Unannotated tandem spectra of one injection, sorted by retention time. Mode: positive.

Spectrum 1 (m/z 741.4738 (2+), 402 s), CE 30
305.1585(1)
306.2804(1)
309.2787(17)
310.2817(3)
437.2358(2)
481.2633(2)
525.2914(2)
741.4811(100)
1155.6366(10)
1156.6353(6)
1157.6415(1)
1199.6677(5)
1200.6697(3)
1243.7738(1)
1287.7976(1)
1331.8240(1)
1463.9152(1)
1464.9004(2)

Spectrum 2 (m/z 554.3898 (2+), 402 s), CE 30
131.0701(2)
133.0859(26)
155.0704(6)
177.1122(7)
255.2319(2)
311.2945(100)
312.2977(17)
785.4047(2)
829.4462(2)

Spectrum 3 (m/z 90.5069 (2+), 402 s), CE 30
41.7405(2)
43.7775(2)
44.0495(100)
45.0529(2)
46.5088(3)
47.5387(2)
48.9324(2)
55.3373(2)
67.1403(2)
72.0807(3)
79.1265(2)
86.1490(2)
132.8832(3)

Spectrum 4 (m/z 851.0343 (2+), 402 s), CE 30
184.0735(10)
305.2476(7)
309.2788(100)
310.2819(16)
349.1836(6)
393.2089(8)
437.2349(9)
481.2628(12)
525.2892(11)
569.3132(6)
1375.7703(57)
1376.7695(29)
1419.8176(20)
1420.8071(9)
1463.9100(8)
1507.9260(8)
1508.9252(6)
1551.9448(6)

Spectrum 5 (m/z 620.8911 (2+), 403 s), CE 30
133.0860(23)
264.2686(26)
282.2784(7)
307.2631(41)
309.2780(7)
311.2945(39)
602.4310(15)
741.3777(7)
785.4014(8)
917.4920(100)
918.4963(31)
959.5892(10)
961.5194(24)
962.5190(9)
1003.6181(12)
1004.6165(8)
1047.6450(13)
1091.6757(10)

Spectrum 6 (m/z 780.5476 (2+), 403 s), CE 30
155.0698(3)
175.0962(3)
177.1121(11)
184.0731(6)
195.1232(2)
239.1486(4)
264.2690(5)
283.1752(3)
287.1491(2)
305.2479(7)
306.2502(7)
307.2550(4)
309.2787(100)
310.2820(13)
375.2015(2)
782.4694(36)
783.4758(5)

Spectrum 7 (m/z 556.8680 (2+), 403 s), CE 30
133.0859(14)
311.2944(100)
312.2980(17)
609.3045(4)
653.3312(6)
697.3563(4)
785.4141(85)
786.4178(24)
829.4394(28)
830.4431(8)
831.5505(5)
875.5685(11)
919.5938(12)
920.5967(6)
963.6218(9)
964.6273(6)
1095.7035(13)
1096.6959(5)

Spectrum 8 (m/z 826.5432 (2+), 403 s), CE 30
155.0704(3)
165.1136(4)
175.0961(3)
177.1120(13)
184.0730(4)
195.1217(2)
199.0964(2)
239.1486(2)
262.2527(5)
264.2686(3)
283.1747(2)
305.2465(5)
306.2516(5)
307.2577(3)
309.2787(100)
310.2824(20)
311.2904(3)

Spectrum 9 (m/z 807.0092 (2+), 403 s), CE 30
184.0738(6)
305.1578(6)
309.2787(100)
310.2819(15)
349.1835(6)
393.2102(6)
437.2362(11)
481.2621(9)
525.2867(10)
1287.7152(60)
1288.7192(28)
1331.7590(27)
1332.7515(13)
1375.8575(9)
1376.8705(6)
1419.8771(8)
1463.8994(8)
1596.0029(6)

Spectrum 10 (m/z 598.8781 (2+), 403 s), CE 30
133.0860(40)
135.1173(8)
177.1118(11)
263.2369(9)
307.2632(41)
308.2667(8)
311.2946(95)
312.2978(20)
741.3726(8)
873.4662(100)
874.4695(32)
915.5676(8)
917.4904(30)
918.4971(11)
959.5947(13)
1003.6220(14)
1047.6501(10)
1179.7201(7)

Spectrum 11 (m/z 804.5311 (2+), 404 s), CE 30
155.0705(2)
175.0963(3)
177.1121(11)
184.0732(4)
195.1221(2)
239.1488(3)
243.1222(2)
283.1765(3)
309.2787(100)
310.2822(19)
331.1748(2)
804.5264(29)

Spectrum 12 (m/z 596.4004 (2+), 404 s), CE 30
125.0601(6)
129.0547(5)
131.0704(7)
133.0859(68)
137.1328(5)
151.1484(5)
155.0703(16)
173.0811(6)
177.1122(20)
204.1016(7)
245.2269(5)
289.2516(6)
307.2632(100)
308.2665(23)
309.2766(5)
312.3260(5)
578.5865(16)
579.5906(5)

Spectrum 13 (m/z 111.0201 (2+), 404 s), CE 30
69.9937(6)
78.9989(40)
79.9967(3)
83.9967(12)
88.0042(22)
89.0019(3)
90.5069(100)
91.0089(5)
91.5046(11)
98.0000(3)
99.5122(59)
100.0135(3)
100.5098(6)
111.0201(64)
115.9640(11)
131.5332(5)
133.9747(5)
138.9801(8)

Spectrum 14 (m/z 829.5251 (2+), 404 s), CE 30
305.1581(2)
309.2787(24)
310.2816(5)
349.1825(2)
393.2093(2)
437.2354(2)
481.2630(3)
525.2897(2)
569.3174(2)
829.5341(100)
1331.7411(14)
1332.7461(8)
1333.7483(3)
1375.7917(5)
1376.7825(3)
1419.8887(2)
1463.9187(2)
1464.8907(2)

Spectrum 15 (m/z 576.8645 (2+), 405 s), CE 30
133.0860(8)
177.0550(4)
307.2632(4)
309.2784(10)
311.2945(57)
312.2974(9)
579.3428(100)
579.8442(13)
697.3560(4)
829.4398(48)
830.4430(15)
873.4648(11)
874.4673(4)
919.5939(6)
963.6272(6)
1007.6434(5)
1135.6998(8)
1139.7264(4)

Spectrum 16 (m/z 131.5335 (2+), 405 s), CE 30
69.9935(3)
78.9989(11)
86.0963(38)
88.0042(11)
90.5068(78)
91.0087(6)
91.5045(10)
99.5121(55)
100.0140(3)
100.5098(8)
111.0201(100)
111.5217(8)
112.0177(14)
115.9641(3)
131.5334(13)
133.9744(3)
138.9800(3)

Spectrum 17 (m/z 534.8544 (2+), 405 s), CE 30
133.0859(8)
309.2769(4)
311.2943(100)
312.2979(15)
609.3096(5)
741.3876(88)
742.3918(23)
785.4134(39)
786.4116(10)
787.5292(5)
831.5436(11)
875.5693(14)
876.5793(5)
919.5972(13)
920.5924(5)
1047.6401(9)
1051.6731(17)
1052.6766(8)

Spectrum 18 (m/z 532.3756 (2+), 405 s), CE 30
111.0440(4)
123.1169(2)
131.0706(2)
133.0859(22)
155.0702(6)
177.1123(7)
307.2632(6)
311.2943(100)
312.2975(15)
741.3875(18)
742.3909(2)
785.4143(13)
871.5273(3)
915.5690(3)
1047.6414(7)

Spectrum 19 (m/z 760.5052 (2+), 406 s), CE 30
155.0704(4)
177.1120(12)
184.0732(49)
195.1233(2)
199.0959(3)
239.1480(4)
283.1743(3)
287.1477(3)
309.2786(100)
310.2821(14)
313.2738(24)
314.2766(16)
315.2801(4)
331.1748(2)
340.2924(2)

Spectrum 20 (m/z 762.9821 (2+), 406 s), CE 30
184.0732(74)
305.2480(8)
309.2787(100)
310.2827(17)
437.2372(13)
481.2623(11)
495.2657(16)
551.3283(21)
607.3923(15)
1199.6609(69)
1200.6602(29)
1243.6898(31)
1244.6975(15)
1287.7938(8)
1331.8319(9)
1332.8340(7)
1507.9191(8)
1508.9460(7)

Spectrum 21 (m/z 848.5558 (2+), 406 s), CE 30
155.0705(2)
175.0960(3)
177.1120(12)
184.0730(4)
186.0580(7)
283.1744(2)
309.2788(100)
310.2821(19)
327.2018(2)
667.6418(3)
668.6448(8)
765.4593(3)
848.5504(35)

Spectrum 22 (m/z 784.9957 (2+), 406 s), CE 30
184.0732(18)
264.2679(10)
309.2787(100)
310.2822(18)
339.2890(7)
393.2090(7)
437.2357(9)
481.2613(10)
525.2875(8)
786.4963(17)
1243.6884(56)
1244.6910(35)
1245.6943(11)
1287.7202(25)
1288.7301(14)
1331.8209(7)
1375.8573(7)
1419.8760(6)

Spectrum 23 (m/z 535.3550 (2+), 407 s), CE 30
133.0858(6)
311.2945(100)
312.2979(23)
653.3303(5)
741.3882(89)
742.3904(31)
743.3856(6)
785.4133(41)
786.4177(14)
831.5420(8)
875.5694(12)
876.5732(7)
919.5947(11)
920.5964(7)
1047.6455(21)
1048.6470(10)
1051.6757(17)
1052.6818(11)

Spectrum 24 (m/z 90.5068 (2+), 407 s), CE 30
44.0495(100)
71.9080(3)
72.0807(5)
87.3796(3)
128.6752(2)

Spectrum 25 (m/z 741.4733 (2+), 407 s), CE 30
305.1566(6)
306.2798(6)
309.2787(100)
310.2827(17)
349.1826(5)
393.2107(8)
437.2367(9)
481.2612(10)
1155.6349(66)
1156.6376(35)
1157.6403(10)
1199.6658(32)
1200.6716(19)
1201.6548(6)
1287.8046(7)
1288.8221(5)
1463.9003(10)
1464.9286(7)

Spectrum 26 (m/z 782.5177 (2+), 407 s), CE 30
155.0702(3)
175.0965(2)
177.1119(10)
184.0732(6)
195.1227(2)
239.1484(3)
264.2687(3)
305.2464(3)
306.2502(3)
307.2600(3)
309.2785(100)
310.2819(13)
311.2923(2)

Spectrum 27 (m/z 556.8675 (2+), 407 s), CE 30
133.0859(16)
307.2633(8)
311.2944(100)
312.2975(16)
653.3374(6)
785.4135(86)
786.4174(26)
787.3990(5)
789.4334(7)
829.4402(28)
830.4402(8)
875.5725(10)
919.5931(12)
920.5970(6)
963.6230(9)
1091.6687(21)
1095.6960(11)
1096.7104(5)

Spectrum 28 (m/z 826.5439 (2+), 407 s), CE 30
155.0703(3)
165.1136(7)
175.0965(2)
177.1120(12)
184.0734(7)
239.1502(3)
262.2532(6)
264.2668(3)
283.1749(2)
307.2607(2)
309.2787(100)
310.2822(21)
311.2936(8)

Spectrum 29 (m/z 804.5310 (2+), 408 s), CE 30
155.0704(3)
175.0970(3)
177.1122(10)
184.0732(5)
239.1488(3)
283.1746(2)
309.2787(100)
310.2822(13)

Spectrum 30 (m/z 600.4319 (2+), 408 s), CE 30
133.0860(35)
135.1167(3)
177.1121(11)
266.1532(6)
307.2634(10)
311.2944(100)
312.2975(15)
321.1356(6)
322.1429(3)
334.1437(5)
360.1571(3)
476.3889(7)
585.4163(14)
600.4326(77)
874.4722(3)
875.4616(5)
877.4968(18)
921.5152(5)

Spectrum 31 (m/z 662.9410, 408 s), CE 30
383.1402(2)
439.2027(21)
495.2652(100)
551.3280(39)
607.3907(6)

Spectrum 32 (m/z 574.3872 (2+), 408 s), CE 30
121.1015(7)
123.1167(8)
125.0595(4)
129.0549(3)
131.0706(7)
133.0859(50)
135.1165(3)
137.1326(5)
155.0704(12)
173.0799(5)
175.0967(4)
177.1120(14)
245.2258(4)
264.2690(4)
292.2996(5)
307.2631(100)
308.2667(12)
309.2770(4)

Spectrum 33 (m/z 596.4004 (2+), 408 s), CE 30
129.0549(4)
131.0706(7)
133.0859(57)
135.1169(4)
137.1328(5)
149.1326(3)
155.0703(10)
177.1121(15)
199.0957(4)
204.1015(11)
245.2262(3)
284.2941(6)
289.2523(4)
307.2630(100)
308.2664(14)
312.3261(5)
333.2777(4)
578.5873(28)

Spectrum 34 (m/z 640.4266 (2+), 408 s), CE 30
133.0859(56)
137.1326(5)
155.0702(12)
167.1429(5)
177.1120(16)
245.2258(4)
264.2684(9)
282.2794(17)
289.2531(5)
300.2898(16)
307.2631(100)
308.2667(14)
309.2779(5)
318.3004(5)
340.3579(4)
351.2874(4)
604.6017(7)
622.6128(43)

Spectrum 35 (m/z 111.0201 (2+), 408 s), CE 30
69.9936(6)
78.9989(41)
79.9966(3)
83.9968(13)
88.0042(21)
90.0084(3)
90.5069(100)
91.0090(6)
91.5046(9)
97.9999(3)
99.5122(49)
100.0136(2)
100.5098(4)
111.0201(63)
115.9640(12)
131.5333(6)
133.9745(5)
138.9800(8)

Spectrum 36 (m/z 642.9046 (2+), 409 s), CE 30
177.1122(6)
307.2631(65)
308.2670(12)
741.3745(6)
785.4004(8)
829.4362(10)
873.4548(7)
959.5961(7)
961.5191(100)
962.5212(33)
1003.6198(11)
1004.6212(5)
1005.5433(26)
1006.5506(8)
1047.6432(15)
1091.6685(15)
1092.6826(7)
1135.6979(8)

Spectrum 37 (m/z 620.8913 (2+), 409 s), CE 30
133.0861(32)
264.2685(15)
307.2631(73)
308.2663(12)
602.4366(8)
741.3800(8)
785.4082(9)
829.4355(7)
915.5652(6)
917.4922(100)
918.4939(33)
959.5928(11)
961.5187(30)
962.5214(11)
1003.6196(14)
1047.6427(14)
1091.6711(12)
1223.7576(6)

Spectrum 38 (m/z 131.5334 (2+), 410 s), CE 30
69.9936(2)
78.9989(8)
86.0964(36)
88.0042(11)
90.5069(60)
91.0088(4)
91.5046(7)
99.5122(50)
100.0141(3)
100.5098(7)
111.0201(100)
111.5219(9)
112.0178(13)
115.9640(2)
131.5334(14)
138.9800(3)

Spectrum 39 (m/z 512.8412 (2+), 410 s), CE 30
133.0860(18)
307.2632(9)
311.2945(100)
312.2984(14)
697.3616(91)
698.3644(25)
701.3887(16)
741.3876(47)
742.3918(14)
745.4114(9)
787.5134(8)
831.5412(13)
832.5464(6)
875.5690(15)
876.5701(6)
1003.6183(30)
1007.6489(32)
1008.6558(16)

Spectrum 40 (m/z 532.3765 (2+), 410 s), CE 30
121.1013(8)
123.1168(12)
131.0701(8)
133.0860(83)
137.1328(7)
155.0703(7)
177.1117(21)
307.2632(87)
308.2661(13)
311.2945(100)
312.2975(12)
741.3863(79)
742.3882(7)
785.4141(47)
827.5123(9)
871.5397(12)
915.5637(10)
1047.6421(24)

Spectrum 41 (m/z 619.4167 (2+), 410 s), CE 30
131.0707(7)
133.0859(70)
134.0892(8)
135.1168(8)
137.1327(8)
149.1320(8)
155.0702(17)
177.1121(19)
245.2264(8)
307.2629(100)
308.1290(7)
308.2663(46)
309.2731(8)
527.4793(10)
545.4945(7)
586.4166(8)
600.4242(8)
601.4337(42)

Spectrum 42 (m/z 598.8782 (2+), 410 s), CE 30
133.0861(22)
263.2379(6)
307.2632(57)
308.2669(15)
311.2951(6)
741.3792(8)
873.4659(100)
874.4680(41)
875.4727(9)
915.5623(10)
917.4907(39)
918.4972(15)
959.5908(13)
960.5951(7)
1003.6173(13)
1004.6156(7)
1047.6472(8)
1179.7220(8)

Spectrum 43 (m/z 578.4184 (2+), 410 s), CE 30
123.1167(2)
131.0698(3)
133.0859(35)
177.1122(11)
307.2632(10)
308.2681(2)
309.2776(6)
311.2944(100)
312.2977(14)
323.2949(5)
829.4387(3)
830.4426(4)
831.4380(6)
833.4710(15)
834.4810(2)
877.5000(7)
963.6188(2)
1135.6937(2)

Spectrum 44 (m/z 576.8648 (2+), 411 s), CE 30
123.1168(15)
133.0861(40)
135.1169(8)
137.1325(8)
177.1118(11)
265.0438(8)
307.2632(85)
308.2665(13)
311.2935(8)
829.4397(100)
830.4443(30)
871.5392(8)
873.4677(47)
874.4661(14)
915.5669(14)
959.5879(13)
1003.6222(10)
1135.6965(12)

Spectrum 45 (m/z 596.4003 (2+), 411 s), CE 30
129.0552(4)
131.0703(8)
133.0860(67)
134.0894(9)
135.1173(4)
151.1487(4)
155.0701(14)
173.0813(4)
175.0969(5)
177.1122(19)
245.2273(5)
263.2371(4)
289.2525(5)
307.2632(100)
308.2665(55)
309.2737(8)
578.5890(5)
579.5928(4)

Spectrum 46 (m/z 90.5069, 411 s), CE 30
44.0495(100)
45.0529(3)
72.0808(4)

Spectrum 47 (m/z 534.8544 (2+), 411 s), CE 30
133.0859(16)
307.2632(37)
308.2679(7)
309.2776(8)
311.2944(30)
323.2942(8)
613.3392(8)
741.3864(24)
745.4196(100)
746.4234(27)
789.4456(57)
790.4530(17)
831.5419(10)
875.5709(13)
919.6010(10)
1047.6482(20)
1051.6752(21)
1052.6729(8)

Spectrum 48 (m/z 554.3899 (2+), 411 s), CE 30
121.1013(10)
123.1171(12)
131.0703(8)
133.0860(85)
135.1169(6)
137.1329(6)
177.1121(25)
245.2265(7)
307.2631(100)
308.2671(13)
311.2943(15)
785.4135(76)
786.4130(8)
829.4403(44)
871.5396(10)
915.5623(11)
959.5922(9)
1091.6729(16)

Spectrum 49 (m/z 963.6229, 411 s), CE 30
107.0613(1)
107.0715(5)
963.6217(100)

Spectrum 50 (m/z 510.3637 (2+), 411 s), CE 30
109.1012(27)
121.1011(7)
123.1171(15)
131.0706(7)
133.0859(100)
137.1322(7)
177.1123(30)
245.2271(7)
283.1749(8)
307.2632(75)
308.2675(10)
311.2946(73)
312.2978(11)
697.3606(53)
741.3878(46)
827.5103(10)
871.5436(9)
1003.6200(28)

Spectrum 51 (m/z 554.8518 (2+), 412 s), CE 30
123.1168(8)
133.0860(25)
177.1120(7)
307.2631(54)
308.2667(15)
311.2941(9)
653.3338(6)
785.4133(100)
786.4167(37)
787.4181(8)
829.4395(57)
830.4422(20)
871.5374(12)
915.5636(15)
916.5685(7)
959.5903(11)
1091.6726(16)
1092.6732(11)

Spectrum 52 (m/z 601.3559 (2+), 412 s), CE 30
133.0854(6)
135.1168(4)
149.1325(2)
263.2365(3)
265.2521(2)
307.2628(5)
311.2941(11)
312.2975(4)
334.1436(2)
545.4921(3)
585.4163(3)
586.4224(5)
601.3504(100)
877.4975(7)
878.5034(2)
921.5147(2)
1179.7209(7)
1180.7177(3)

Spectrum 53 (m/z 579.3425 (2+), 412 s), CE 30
123.1168(1)
133.0859(9)
177.0549(1)
177.1122(3)
307.2633(5)
308.2666(1)
309.2784(1)
311.2946(19)
312.2977(8)
579.3425(100)
833.4706(9)
834.4738(4)
877.4960(3)
878.5009(1)
919.5991(1)
963.6252(1)
1135.6965(9)
1136.7037(4)

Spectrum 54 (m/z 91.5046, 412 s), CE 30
44.0495(100)
51.9740(63)
65.0448(52)

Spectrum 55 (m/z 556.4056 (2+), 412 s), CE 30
123.1170(3)
131.0707(3)
133.0859(40)
177.1123(11)
307.2632(20)
308.2679(3)
311.2945(100)
312.2980(18)
613.3359(3)
789.4447(36)
790.4504(10)
833.4732(15)
834.4763(5)
875.5674(3)
919.5948(3)
1091.6713(23)
1092.6780(5)
1095.6897(4)

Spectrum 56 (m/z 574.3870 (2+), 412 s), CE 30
121.1011(5)
123.1169(7)
129.0548(3)
131.0706(6)
133.0860(57)
137.1325(4)
147.1172(4)
155.0701(12)
173.0811(4)
175.0967(5)
177.1124(16)
199.0970(4)
243.1237(4)
245.2267(6)
263.2366(4)
307.2632(100)
308.2665(13)
309.2787(4)

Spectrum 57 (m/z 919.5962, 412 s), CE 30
918.5742(1)
919.1085(1)
919.5949(100)
919.9767(1)
920.0746(1)

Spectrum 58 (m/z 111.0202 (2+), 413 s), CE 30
69.9937(7)
78.9990(41)
79.9968(3)
83.9968(12)
88.0042(22)
89.0018(2)
90.5069(100)
91.0089(6)
91.5046(10)
97.9997(3)
99.5122(52)
100.0140(3)
100.5099(4)
111.0202(64)
115.9639(11)
131.5337(6)
133.9748(5)
138.9799(7)

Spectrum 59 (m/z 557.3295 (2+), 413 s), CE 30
123.1162(1)
133.0860(11)
134.0892(1)
177.1118(4)
307.2632(9)
308.2666(2)
311.2945(23)
312.2981(11)
557.3296(100)
789.4451(16)
790.4479(7)
833.4711(7)
834.4780(3)
919.5970(2)
963.6219(1)
1091.6709(16)
1092.6753(8)
1095.7020(2)

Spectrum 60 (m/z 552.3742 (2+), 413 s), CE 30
121.1011(9)
123.1169(11)
131.0704(8)
133.0859(84)
134.0896(12)
135.1171(6)
137.1328(5)
147.1170(5)
155.0703(20)
161.1330(5)
173.0809(6)
177.1119(20)
245.2260(7)
307.2631(100)
308.2666(55)
309.2722(9)
441.2126(7)
497.2721(13)

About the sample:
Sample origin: Lacticaseibacillus casei
Acquired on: Thermo Orbitrap Exploris 120
Treatment: hydrogen peroxide oxidative stress
Medium: MRS
Time: 2 hours
Material: bacterial cells
Dose: 1.5 mM
Method: positive ion mode, reversed phase
Genotype: evolved strain
Study: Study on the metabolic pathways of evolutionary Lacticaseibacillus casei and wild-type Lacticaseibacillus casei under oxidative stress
